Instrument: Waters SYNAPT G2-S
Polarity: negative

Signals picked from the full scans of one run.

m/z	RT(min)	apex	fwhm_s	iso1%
832.599	9.02	1.3e3	10	-
99.926	9.02	1.1e3	78	-
623.191	9.02	9.9e2	5	-
566.344	9.02	9.7e2	12	-
841.397	9.02	9.3e2	29	-
481.257	9.02	9.0e2	10	-
750.548	9.02	7.6e2	21	-
951.515	9.02	7.2e2	15	-
901.503	9.02	6.1e2	31	-
695.466	9.02	6.1e2	18	-
645.361	9.03	3.3e3	4	-
843.411	9.03	1.7e3	25	48
810.550	9.03	1.4e3	13	-
725.349	9.03	1.1e3	20	47
455.187	9.03	9.5e2	14	-
655.313	9.03	8.2e2	13	-
612.329	9.03	6.6e2	16	-
667.303	9.03	5.6e2	13	-
601.276	9.03	5.6e2	9	-
817.501	9.03	5.5e2	7	-
552.308	9.03	5.3e2	8	-
581.240	9.05	2.3e3	4	-
671.339	9.05	2.0e3	24	40
393.294	9.05	1.2e3	8	-
826.405	9.05	8.3e2	34	-
898.573	9.05	6.5e2	9	-
412.252	9.07	3.1e3	4	21
323.189	9.07	2.2e3	6	-
793.551	9.07	7.9e2	38	-
902.528	9.07	6.3e2	12	-
671.465	9.07	5.6e2	24	-
855.413	9.07	5.5e2	21	-
469.295	9.09	2.4e3	3	-
529.310	9.09	2.2e3	12	-
665.304	9.09	1.0e3	16	-
787.530	9.09	7.3e2	40	-
481.309	9.09	7.0e2	20	-
721.399	9.10	2.5e3	4	-
561.144	9.10	1.6e3	4	-
393.138	9.10	7.4e2	35	-
